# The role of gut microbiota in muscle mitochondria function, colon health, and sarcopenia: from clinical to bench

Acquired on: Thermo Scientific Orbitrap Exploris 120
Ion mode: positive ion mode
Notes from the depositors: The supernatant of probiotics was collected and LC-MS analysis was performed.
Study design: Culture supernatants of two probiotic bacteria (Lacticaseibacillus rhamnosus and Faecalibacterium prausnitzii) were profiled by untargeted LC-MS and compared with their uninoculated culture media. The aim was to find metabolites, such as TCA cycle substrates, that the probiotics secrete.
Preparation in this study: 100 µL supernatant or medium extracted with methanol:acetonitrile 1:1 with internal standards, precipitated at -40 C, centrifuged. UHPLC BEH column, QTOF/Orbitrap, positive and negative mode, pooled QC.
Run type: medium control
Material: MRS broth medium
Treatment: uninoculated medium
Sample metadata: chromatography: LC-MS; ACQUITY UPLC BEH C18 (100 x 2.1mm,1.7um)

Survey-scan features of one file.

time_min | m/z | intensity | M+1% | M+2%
4.88 | 363.2 | 5.3e5 | - | -
4.89 | 344.2 | 2.9e6 | 17 | -
4.89 | 467.9 | 9.8e5 | 25 | -
4.89 | 468.2 | 6.9e5 | - | -
4.90 | 374.2 | 1.2e6 | 18 | -
4.90 | 409.5 | 7.3e5 | - | -
4.91 | 491.8 | 1.7e6 | - | -
4.91 | 497.6 | 1.2e6 | - | -
4.91 | 399.2 | 1.1e6 | - | -
4.91 | 492.3 | 7.8e5 | - | -
4.92 | 165.6 | 1.1e6 | - | -
4.92 | 830.9 | 8.8e5 | - | -
4.92 | 497.9 | 8.4e5 | - | -
4.93 | 834.6 | 2.0e6 | 44 | -
4.93 | 834.9 | 2.0e6 | - | -
4.93 | 835.1 | 1.6e6 | - | -
4.93 | 834.4 | 1.2e6 | 76 | -
4.93 | 830.6 | 8.8e5 | - | -
4.93 | 302.2 | 8.7e5 | - | -
4.93 | 875.4 | 8.6e5 | - | -
4.93 | 875.1 | 7.3e5 | 39 | -
4.95 | 838.6 | 2.1e6 | 36 | 10
4.95 | 838.9 | 1.6e6 | 18 | 13
4.95 | 839.1 | 1.2e6 | 15 | -
4.95 | 838.4 | 1.1e6 | 71 | 27
4.95 | 879.4 | 8.6e5 | - | -
4.95 | 879.1 | 7.7e5 | 36 | -
4.95 | 377.2 | 5.9e5 | - | -
4.95 | 874.9 | 5.6e5 | 51 | -
4.95 | 875.6 | 5.3e5 | - | -
4.96 | 379.2 | 1.4e6 | 13 | -
4.96 | 332.2 | 1.2e6 | - | -
4.98 | 251.2 | 1.2e6 | - | -
4.99 | 161.1 | 1.7e6 | - | -
4.99 | 360.7 | 8.6e5 | 15 | -
5.00 | 511.3 | 1.3e6 | 27 | -
5.00 | 256.2 | 1.3e6 | - | -
5.01 | 270.2 | 5.6e5 | - | -
5.02 | 349.2 | 8.7e5 | - | -
5.02 | 207.6 | 7.3e5 | - | -
5.04 | 246.2 | 2.5e6 | - | -
5.04 | 517.8 | 6.0e5 | 20 | -
5.05 | 356.7 | 4.8e6 | 8 | -
5.06 | 338.2 | 7.7e5 | - | -
5.06 | 369.7 | 6.6e5 | - | -
5.07 | 179.1 | 1.2e6 | - | -
5.08 | 357.2 | 7.6e6 | 19 | -
5.08 | 577.8 | 1.8e6 | 22 | -
5.08 | 277.7 | 1.2e6 | - | -
5.08 | 578.3 | 1.1e6 | 7 | -
5.09 | 437.3 | 7.9e5 | 32 | -
5.09 | 393.2 | 5.6e5 | 13 | -
5.10 | 337.2 | 6.1e6 | - | -
5.10 | 398.7 | 3.6e6 | - | -
5.10 | 310.2 | 7.6e5 | - | -
5.10 | 413.2 | 6.5e5 | - | -
5.11 | 188.2 | 1.7e6 | - | -
5.12 | 324.2 | 1.4e6 | - | -
5.12 | 465.3 | 7.8e5 | 22 | -
5.12 | 324.7 | 5.4e5 | - | -
5.14 | 369.2 | 1.5e6 | 20 | -
5.16 | 286.2 | 8.7e5 | - | -
5.17 | 294.2 | 4.1e6 | 13 | -
5.17 | 280.1 | 1.9e6 | 13 | -
5.17 | 313.2 | 1.9e6 | - | -
5.17 | 234.1 | 1.5e6 | - | -
5.17 | 496.8 | 1.3e6 | 16 | -
5.17 | 262.1 | 9.9e5 | 12 | -
5.17 | 318.1 | 9.3e5 | - | -
5.17 | 233.1 | 8.0e5 | - | -
5.17 | 157.6 | 6.6e5 | - | -
5.17 | 313.7 | 5.6e5 | - | -
5.18 | 235.1 | 1.9e6 | 9 | -
5.18 | 497.3 | 5.6e5 | - | -
5.19 | 247.1 | 1.1e6 | - | -
5.19 | 74.1 | 6.7e5 | - | -
5.20 | 276.1 | 1.6e6 | 14 | -
5.20 | 328.1 | 1.2e6 | 19 | -
5.23 | 156.1 | 1.0e6 | - | -
